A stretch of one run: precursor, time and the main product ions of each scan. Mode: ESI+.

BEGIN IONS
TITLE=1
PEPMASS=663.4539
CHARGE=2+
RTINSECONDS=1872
55.765 4
57.070 7
62.850 4
83.086 6
98.794 4
100.112 60
117.138 13
174.391 5
327.075 6
364.357 27
381.383 95
383.141 22
439.202 51
440.928 5
495.266 100
551.328 33
607.390 12
635.651 5
645.626 37
END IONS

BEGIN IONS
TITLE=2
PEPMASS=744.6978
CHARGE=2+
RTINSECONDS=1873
59.061 11
60.081 14
95.085 2
105.070 41
117.070 7
122.096 7
131.086 10
145.101 4
201.165 3
215.179 3
355.297 6
367.299 5
382.310 4
384.326 70
386.341 100
399.336 3
401.351 28
403.368 23
663.582 3
667.611 8
END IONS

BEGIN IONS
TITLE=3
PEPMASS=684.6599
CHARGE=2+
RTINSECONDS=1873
100.112 22
101.115 8
105.070 56
106.073 8
117.070 20
117.139 6
118.050 7
122.096 9
131.085 30
132.089 11
143.086 7
145.101 10
159.117 6
355.298 14
356.303 8
365.358 7
366.364 10
381.384 12
382.385 31
383.389 34
384.325 80
384.390 20
385.329 100
386.340 23
387.345 6
401.353 24
402.357 29
648.639 39
END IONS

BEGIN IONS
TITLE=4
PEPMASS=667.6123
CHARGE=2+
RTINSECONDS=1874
81.070 3
83.086 3
100.112 48
101.115 12
105.070 78
109.101 3
117.070 13
117.139 9
122.096 7
131.085 17
145.101 6
355.299 7
364.355 3
365.359 7
366.365 9
367.298 3
367.375 9
368.380 4
381.383 15
382.386 29
383.394 29
384.326 54
384.401 26
385.406 24
386.341 100
401.352 6
403.367 5
649.651 42
END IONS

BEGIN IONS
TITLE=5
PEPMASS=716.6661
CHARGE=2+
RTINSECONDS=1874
59.049 4
59.060 3
60.081 3
91.998 6
95.085 3
101.060 4
105.070 61
106.073 2
117.070 8
122.096 7
131.086 10
145.101 4
148.698 2
187.147 3
355.299 8
356.303 3
358.311 24
372.325 5
375.335 5
384.326 69
386.341 100
387.343 8
388.347 4
394.231 3
401.352 32
403.369 20
416.376 4
667.605 7
END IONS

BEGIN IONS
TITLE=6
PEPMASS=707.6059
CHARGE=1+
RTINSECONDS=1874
53.934 3
58.022 3
68.040 3
68.941 3
121.010 3
139.153 3
168.189 4
181.894 5
425.162 3
546.284 4
655.003 4
697.297 4
707.605 100
END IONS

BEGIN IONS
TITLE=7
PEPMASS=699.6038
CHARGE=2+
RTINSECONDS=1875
81.070 7
95.086 5
105.070 82
117.070 21
122.096 18
131.085 27
143.085 5
145.101 10
155.085 6
157.102 5
159.117 6
171.116 5
173.133 7
187.148 5
355.298 17
365.282 8
367.299 5
382.309 39
384.325 100
399.338 34
400.318 15
400.365 18
401.353 36
401.400 6
417.346 16
594.189 5
663.583 9
681.584 5
END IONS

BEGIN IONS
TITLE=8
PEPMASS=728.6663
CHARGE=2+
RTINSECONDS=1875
77.461 5
89.073 4
105.070 44
108.110 4
117.070 12
122.096 8
131.086 22
138.437 5
144.030 5
145.101 6
355.298 15
384.325 100
386.340 48
401.352 46
463.584 5
511.373 5
610.709 5
612.500 5
647.636 7
665.600 10
END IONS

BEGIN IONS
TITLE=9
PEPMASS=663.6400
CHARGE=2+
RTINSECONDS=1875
54.150 4
62.443 3
67.451 3
77.641 4
88.106 3
96.236 3
100.112 51
100.325 3
107.904 3
117.138 13
163.063 4
187.114 4
228.176 4
250.384 4
364.357 23
381.384 100
383.140 15
383.398 4
439.204 40
495.266 63
551.328 30
607.389 6
645.629 32
END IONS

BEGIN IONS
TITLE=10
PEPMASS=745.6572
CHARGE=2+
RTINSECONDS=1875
59.049 3
59.060 4
60.081 9
91.998 5
105.070 40
106.073 4
117.070 12
120.081 4
122.096 7
131.085 16
132.089 3
143.085 3
145.101 5
159.117 4
201.164 4
355.299 13
367.299 7
384.325 100
385.329 29
386.341 34
387.300 4
387.345 42
401.352 54
402.355 17
403.367 8
404.369 11
665.597 15
668.615 6
END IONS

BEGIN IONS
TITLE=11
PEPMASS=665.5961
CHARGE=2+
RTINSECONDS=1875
55.054 2
83.086 4
100.112 87
117.138 19
131.085 3
364.357 21
366.372 24
381.383 100
383.399 94
384.325 4
647.644 62
END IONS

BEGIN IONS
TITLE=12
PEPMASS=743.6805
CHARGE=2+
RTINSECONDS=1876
54.618 5
55.971 6
58.065 47
59.061 100
60.315 5
60.383 5
63.634 5
91.991 9
105.070 22
117.451 6
119.412 6
160.919 6
355.907 9
384.325 20
385.329 27
386.341 19
387.345 29
401.353 14
402.354 11
507.655 7
697.323 10
END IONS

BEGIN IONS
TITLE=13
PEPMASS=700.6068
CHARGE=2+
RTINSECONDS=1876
57.070 10
95.085 10
105.070 100
106.073 13
117.070 19
122.096 15
123.416 7
131.085 27
143.015 9
238.556 7
261.839 7
355.300 11
358.310 13
382.309 14
383.313 22
384.325 76
385.329 52
386.340 56
399.336 10
400.322 8
400.356 11
401.357 32
402.354 18
403.367 13
417.345 12
649.631 7
664.582 12
697.956 7
END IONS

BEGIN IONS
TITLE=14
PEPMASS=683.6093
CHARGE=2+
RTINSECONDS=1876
81.070 4
83.085 5
91.054 3
95.085 5
100.112 50
101.115 13
105.070 34
117.070 17
117.139 10
122.096 5
131.085 22
145.101 7
159.116 4
187.147 4
201.163 4
286.216 3
355.299 14
364.356 8
365.360 20
366.364 11
367.298 4
381.383 32
382.387 69
383.390 44
384.326 100
386.340 5
401.353 30
647.635 68
END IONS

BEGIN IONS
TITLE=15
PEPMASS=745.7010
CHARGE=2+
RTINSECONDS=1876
59.061 5
60.081 8
88.930 3
95.086 4
105.070 41
106.073 7
117.070 13
120.080 2
122.096 9
131.085 15
145.101 7
159.117 4
173.133 3
187.148 3
353.282 3
355.301 14
356.302 6
367.300 4
384.326 100
385.330 30
386.341 35
387.346 40
401.352 52
402.355 13
403.366 6
404.373 10
665.596 16
668.614 6
END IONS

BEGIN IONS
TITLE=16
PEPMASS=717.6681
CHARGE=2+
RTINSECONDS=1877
81.070 6
95.085 8
105.070 95
106.073 6
117.069 14
122.096 24
131.085 25
143.085 6
145.101 11
353.281 6
355.300 13
358.310 8
359.314 12
372.325 23
382.309 21
384.326 100
385.329 30
386.342 24
387.344 33
399.336 20
400.321 12
401.353 40
402.353 10
403.368 7
404.371 6
417.346 36
663.580 7
681.591 6
END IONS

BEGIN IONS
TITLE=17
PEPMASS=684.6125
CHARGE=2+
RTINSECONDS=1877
95.085 5
100.112 27
101.116 9
105.070 46
117.070 32
117.138 5
118.050 9
118.073 7
122.097 7
131.085 34
132.089 9
145.101 5
187.147 5
355.298 15
356.303 13
365.357 7
366.364 11
368.301 5
381.383 9
382.386 33
383.390 38
384.325 83
384.391 10
385.329 100
386.341 18
401.353 23
402.356 32
648.639 44
END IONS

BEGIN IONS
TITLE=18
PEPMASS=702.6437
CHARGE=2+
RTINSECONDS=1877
81.070 2
95.085 2
105.070 33
106.073 6
109.101 2
117.070 18
118.073 4
122.096 4
131.085 21
132.089 7
145.101 8
146.105 3
157.101 3
159.117 4
173.133 4
187.148 4
201.162 2
355.299 10
356.301 12
358.310 8
367.299 4
368.302 4
375.335 2
384.326 79
385.329 100
401.352 35
402.355 42
666.602 12
END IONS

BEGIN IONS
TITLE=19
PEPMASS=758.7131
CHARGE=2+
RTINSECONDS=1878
58.065 9
65.031 2
65.061 2
74.096 100
81.369 3
86.003 3
89.067 3
102.647 3
105.070 27
117.069 7
121.937 3
122.096 4
131.086 10
145.101 5
214.759 3
215.469 3
220.286 3
355.299 10
384.325 50
386.340 12
401.352 21
412.355 4
414.372 41
431.397 9
END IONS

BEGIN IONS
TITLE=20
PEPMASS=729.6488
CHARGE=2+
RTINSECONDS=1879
81.070 4
91.054 5
91.998 5
105.070 66
117.070 23
122.096 9
131.086 35
145.101 11
157.100 4
173.133 6
187.148 7
201.164 5
215.180 7
355.299 16
383.329 11
384.326 100
385.329 12
386.341 42
387.344 6
395.331 5
401.353 45
402.356 7
403.368 11
412.357 66
429.384 26
667.613 5
693.624 7
695.860 4
END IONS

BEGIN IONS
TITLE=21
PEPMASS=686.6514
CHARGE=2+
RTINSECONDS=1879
95.086 4
105.070 94
106.073 17
109.101 3
117.070 13
118.073 2
122.096 11
123.099 2
131.086 16
132.089 6
143.086 4
145.101 7
146.104 2
187.148 3
355.295 6
356.303 9
358.311 2
367.299 4
368.302 5
384.326 39
385.329 57
386.341 90
387.344 100
401.352 12
402.355 18
403.368 15
404.372 14
668.616 4
END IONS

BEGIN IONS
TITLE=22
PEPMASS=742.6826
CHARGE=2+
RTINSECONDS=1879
53.794 5
58.065 100
59.547 6
60.425 6
74.096 19
87.988 6
95.086 6
97.462 6
105.070 52
117.070 7
117.590 6
118.090 8
135.211 7
174.414 8
355.297 11
384.326 60
386.342 87
399.469 8
401.350 39
403.364 15
414.374 10
667.606 14
697.464 8
END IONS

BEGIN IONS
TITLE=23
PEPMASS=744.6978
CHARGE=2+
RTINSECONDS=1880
58.065 3
59.061 15
60.056 3
60.081 16
81.070 3
95.085 3
105.070 46
117.070 9
122.096 6
131.086 13
145.101 4
159.117 2
173.132 2
355.301 9
367.297 3
382.310 4
384.326 71
386.341 100
399.336 5
400.357 2
401.352 31
403.368 25
417.339 2
667.614 8
END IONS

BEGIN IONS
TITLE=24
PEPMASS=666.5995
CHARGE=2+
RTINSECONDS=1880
55.055 2
83.085 6
95.085 3
100.112 100
101.115 14
105.070 3
117.139 20
118.142 3
364.356 13
365.360 17
366.373 12
367.376 16
381.383 54
382.386 72
383.399 50
384.325 3
384.402 69
385.328 3
648.647 80
END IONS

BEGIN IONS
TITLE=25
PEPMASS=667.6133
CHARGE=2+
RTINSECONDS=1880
81.070 5
91.998 5
100.112 55
101.115 18
105.070 93
117.070 15
117.139 12
122.096 9
131.086 21
145.101 8
201.163 4
249.531 3
355.298 10
364.356 3
365.360 7
366.367 6
367.373 8
368.378 5
381.383 19
382.386 30
383.393 28
384.326 39
384.402 34
385.404 18
386.341 100
401.353 7
403.365 6
649.650 43
END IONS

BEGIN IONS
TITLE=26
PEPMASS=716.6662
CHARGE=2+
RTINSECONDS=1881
59.060 3
60.081 4
95.085 3
101.060 3
105.070 62
106.073 2
117.070 11
122.096 8
131.085 13
141.515 3
145.101 6
227.961 3
232.170 2
323.261 2
355.298 11
358.310 27
367.299 7
372.326 6
375.336 7
384.326 72
385.330 3
386.341 100
387.343 8
388.345 4
401.352 32
403.368 24
415.376 3
667.610 8
END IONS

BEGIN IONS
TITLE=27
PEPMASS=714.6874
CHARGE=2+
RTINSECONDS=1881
58.065 6
81.070 2
91.991 3
105.070 77
106.073 7
117.070 6
122.096 10
131.086 7
145.101 4
233.232 3
338.308 2
355.296 4
355.991 2
358.310 7
384.324 20
385.329 17
386.291 5
386.341 100
387.343 7
401.352 9
402.356 4
403.367 18
413.358 3
414.373 27
415.376 38
431.401 6
432.402 4
723.410 3
END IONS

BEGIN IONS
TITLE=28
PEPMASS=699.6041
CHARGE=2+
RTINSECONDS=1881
69.070 4
81.070 4
95.085 5
105.070 71
109.101 4
117.070 14
120.081 4
122.096 15
131.085 23
143.085 8
145.101 11
155.086 4
169.102 4
173.132 5
211.148 4
299.746 4
316.940 4
353.282 6
355.298 8
382.310 35
384.326 100
386.342 5
399.336 26
400.317 10
400.365 18
401.352 43
417.344 15
663.578 10
END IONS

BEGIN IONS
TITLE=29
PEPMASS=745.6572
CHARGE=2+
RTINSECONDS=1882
59.061 6
60.081 10
69.070 2
81.070 3
105.070 45
106.073 5
117.070 11
122.096 6
131.085 14
145.101 4
243.071 3
354.929 2
355.300 13
356.306 3
367.301 5
384.326 100
385.328 23
386.341 42
387.345 46
401.353 58
402.357 15
403.366 8
404.370 13
665.594 19
668.619 5
END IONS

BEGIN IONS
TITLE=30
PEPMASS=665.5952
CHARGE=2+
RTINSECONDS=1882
55.055 3
83.085 4
91.998 2
100.112 100
105.070 3
117.139 22
364.356 19
366.372 23
381.384 100
383.399 96
384.324 3
647.644 66
END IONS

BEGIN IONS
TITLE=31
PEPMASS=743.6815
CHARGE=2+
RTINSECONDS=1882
53.266 5
58.065 45
59.061 100
63.557 5
74.096 8
94.539 6
105.070 19
117.069 6
125.666 6
164.884 7
333.105 6
355.293 7
355.711 6
358.403 7
384.326 28
385.327 23
386.341 23
387.344 22
401.351 10
402.354 8
END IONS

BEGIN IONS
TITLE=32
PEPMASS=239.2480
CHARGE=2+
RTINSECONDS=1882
89.054 1
89.059 3
102.987 1
107.467 1
116.968 5
117.971 2
130.159 1
140.110 1
141.094 1
157.170 9
196.039 1
197.040 3
239.248 100
END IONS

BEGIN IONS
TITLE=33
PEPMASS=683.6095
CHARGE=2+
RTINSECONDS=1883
81.070 3
83.085 3
91.998 3
95.086 3
100.112 48
101.115 14
105.070 30
117.070 14
117.139 9
122.096 4
131.085 23
143.085 3
145.101 5
157.100 3
173.132 4
187.148 5
355.298 12
364.355 8
365.359 18
366.363 12
367.298 6
381.383 34
382.386 75
383.390 50
384.325 100
386.341 4
401.352 33
647.635 72
END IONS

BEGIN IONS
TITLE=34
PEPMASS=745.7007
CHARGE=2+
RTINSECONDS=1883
59.060 5
60.081 11
95.085 3
105.070 41
106.074 4
117.070 13
122.096 8
131.086 17
145.101 6
173.132 3
187.148 4
201.164 3
271.813 2
285.221 3
286.216 3
355.300 14
356.301 4
367.299 4
384.326 100
385.329 30
386.341 42
387.344 44
401.352 64
402.356 14
403.367 7
404.371 9
665.599 19
668.612 8
END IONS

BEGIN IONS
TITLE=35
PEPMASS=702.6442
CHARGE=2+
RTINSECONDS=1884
81.070 3
97.101 3
105.070 40
106.073 7
117.070 18
118.073 5
122.096 5
131.085 23
132.089 7
143.085 3
145.101 9
146.104 3
157.101 2
159.116 4
173.132 3
187.148 4
188.151 3
355.298 13
356.301 16
358.311 11
367.298 4
368.303 4
375.337 2
384.325 82
385.329 100
401.352 36
402.355 47
666.600 12
END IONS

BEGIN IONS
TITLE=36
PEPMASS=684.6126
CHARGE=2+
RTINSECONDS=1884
91.991 6
100.112 31
101.115 12
105.070 59
106.073 10
117.070 22
118.050 7
118.073 7
122.096 6
131.085 35
143.085 7
145.101 12
355.297 6
356.301 12
365.359 6
366.363 8
367.297 7
368.303 6
381.383 9
382.385 33
383.390 37
384.325 79
384.391 15
385.328 100
386.341 16
401.351 18
402.356 29
648.639 39
END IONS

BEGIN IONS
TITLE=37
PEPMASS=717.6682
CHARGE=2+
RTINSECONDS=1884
81.070 5
105.070 100
106.073 8
117.070 21
120.081 7
121.100 5
122.096 21
131.085 25
143.085 9
145.101 10
173.132 7
355.298 12
358.308 7
359.312 6
367.300 6
372.325 25
382.309 19
384.325 88
385.329 20
386.341 20
387.345 35
399.338 21
400.321 17
401.352 38
402.354 12
404.370 5
417.347 31
663.581 8
END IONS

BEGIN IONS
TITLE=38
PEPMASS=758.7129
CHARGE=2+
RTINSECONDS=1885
56.405 2
58.065 10
63.466 2
74.096 100
84.481 3
91.998 3
92.231 3
105.070 27
117.070 6
122.097 4
131.085 11
143.807 3
223.360 3
240.012 3
242.818 3
270.235 3
355.300 6
384.326 53
386.341 11
401.351 22
403.368 3
408.025 3
414.371 36
431.398 7
490.065 3
756.103 4
END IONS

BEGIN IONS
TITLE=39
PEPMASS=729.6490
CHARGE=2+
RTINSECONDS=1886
95.085 6
105.070 66
117.070 22
122.096 9
131.086 31
145.101 11
155.086 4
159.117 6
173.133 3
187.149 4
201.164 6
272.592 4
314.248 3
355.299 16
367.298 5
383.330 8
384.326 100
385.328 16
386.341 44
387.343 7
395.331 5
401.352 47
402.356 4
403.367 12
412.357 71
429.384 33
646.899 3
693.621 5
END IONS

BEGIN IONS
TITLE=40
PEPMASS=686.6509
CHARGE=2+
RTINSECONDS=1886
81.070 3
83.086 3
95.085 3
105.070 84
106.073 16
109.101 3
117.070 11
118.073 3
122.096 10
131.085 17
132.089 6
145.101 6
157.101 2
201.163 2
355.299 6
356.301 9
367.298 2
368.301 2
384.326 37
385.278 2
385.329 51
386.341 87
387.345 100
401.352 11
402.355 19
403.367 11
404.372 13
668.613 4
END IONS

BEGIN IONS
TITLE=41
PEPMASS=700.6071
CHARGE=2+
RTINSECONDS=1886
105.070 100
106.073 18
117.070 15
122.096 27
131.085 32
143.016 9
145.101 14
159.117 8
163.658 7
171.117 7
199.541 8
249.581 8
286.218 8
309.872 8
382.311 11
383.312 21
384.324 65
385.329 60
386.342 71
399.338 15
400.339 20
401.355 31
402.356 20
403.368 8
417.347 12
505.319 8
589.885 9
664.583 11
END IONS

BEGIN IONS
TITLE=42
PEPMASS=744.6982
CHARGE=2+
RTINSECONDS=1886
58.065 3
59.049 2
59.061 12
60.081 14
105.070 44
117.070 6
122.097 7
131.085 10
143.086 3
145.101 4
187.147 2
337.286 2
355.300 8
367.299 5
384.326 65
386.341 100
387.344 2
399.337 3
400.359 3
401.352 33
403.368 25
663.576 2
667.608 10
END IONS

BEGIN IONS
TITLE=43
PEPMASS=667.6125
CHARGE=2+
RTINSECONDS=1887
59.049 4
69.070 4
83.086 3
95.085 5
100.112 43
101.115 19
105.070 93
117.070 14
117.138 11
122.096 10
131.085 15
145.101 5
157.101 3
355.299 8
365.359 9
366.370 9
367.375 7
368.378 5
381.385 16
382.387 34
383.393 28
384.326 46
384.402 31
385.404 20
386.341 100
401.353 8
403.367 7
649.651 45
END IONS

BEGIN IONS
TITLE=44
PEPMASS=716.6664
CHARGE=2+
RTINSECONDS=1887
59.060 4
60.081 4
105.070 55
117.070 8
120.080 2
122.096 8
131.085 14
143.085 2
145.101 5
166.410 2
173.132 3
174.491 2
201.846 2
240.785 2
355.297 8
358.310 24
367.298 4
372.324 4
375.336 7
384.326 69
386.341 100
387.345 8
388.347 4
401.311 3
401.354 34
403.367 25
446.375 2
667.609 8
END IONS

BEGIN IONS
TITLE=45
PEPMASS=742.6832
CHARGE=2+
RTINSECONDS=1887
58.065 100
60.270 6
66.489 5
67.104 6
68.669 6
74.096 21
88.648 6
88.875 6
91.998 8
105.070 40
114.908 6
117.069 7
131.085 18
145.101 8
260.829 7
271.079 6
355.300 11
384.325 81
386.341 100
401.351 40
403.367 18
414.375 10
END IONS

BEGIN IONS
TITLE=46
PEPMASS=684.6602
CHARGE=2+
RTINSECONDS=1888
100.112 24
101.115 11
105.070 56
106.073 10
117.070 19
118.050 8
118.073 7
122.096 5
131.085 34
132.089 8
143.085 4
145.101 14
157.101 4
355.299 10
356.302 12
366.363 9
368.302 5
381.382 9
382.387 28
383.389 35
384.325 78
384.391 15
385.329 100
386.342 22
401.353 23
402.355 30
648.637 41
666.590 5
END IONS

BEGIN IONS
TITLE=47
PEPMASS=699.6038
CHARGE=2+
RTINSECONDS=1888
91.998 4
95.086 4
105.070 81
117.070 16
120.081 5
122.096 14
131.086 24
137.132 4
143.086 6
145.101 7
155.086 4
171.117 6
173.132 3
187.148 4
190.634 4
355.301 15
367.299 7
382.309 36
384.326 100
386.341 5
399.337 29
400.316 8
400.361 18
401.351 29
417.347 14
645.609 4
663.580 8
681.590 6
END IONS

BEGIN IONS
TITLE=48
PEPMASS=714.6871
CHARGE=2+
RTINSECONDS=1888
58.065 6
95.085 4
105.070 83
106.073 8
117.070 7
122.096 8
131.085 9
132.088 3
155.724 2
169.282 3
197.131 3
215.178 3
355.301 5
358.306 7
384.326 24
385.328 20
385.835 3
386.341 100
387.344 10
401.351 12
402.353 7
403.368 22
412.357 2
413.358 4
414.326 4
414.373 36
415.375 36
432.403 5
END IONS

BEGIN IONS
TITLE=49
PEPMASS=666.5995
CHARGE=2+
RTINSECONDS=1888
55.054 4
83.085 4
95.086 3
100.112 100
101.109 2
101.115 18
105.070 3
117.138 23
118.142 3
364.357 14
365.360 17
366.372 10
367.376 17
381.383 47
382.386 71
383.399 54
384.402 68
385.329 3
648.647 83
END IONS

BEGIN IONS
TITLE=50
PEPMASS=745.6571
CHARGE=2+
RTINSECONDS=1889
59.060 3
60.081 9
105.070 39
106.073 4
117.070 11
120.081 3
122.096 5
131.085 16
145.101 4
173.133 3
187.149 3
190.124 3
272.200 3
355.298 15
356.301 4
367.299 6
384.325 100
385.329 30
386.341 36
387.345 40
401.302 3
401.352 62
402.356 13
403.369 12
404.371 9
620.626 3
665.596 18
668.610 9
END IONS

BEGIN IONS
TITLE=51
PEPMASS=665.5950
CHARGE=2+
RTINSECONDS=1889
83.085 3
100.112 100
105.070 2
117.138 21
364.357 25
366.373 23
381.383 99
383.399 99
383.451 2
384.325 4
647.644 61
END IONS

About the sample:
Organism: Homo sapiens
Instrument: Thermo Q Exactive Orbitrap
Strain: A549
Method: reversed phase C30, positive mode
Genotype: wild type
Material: lung cancer cells
Time: 24 hours
Treatment: 13C3 serine tracer
Project: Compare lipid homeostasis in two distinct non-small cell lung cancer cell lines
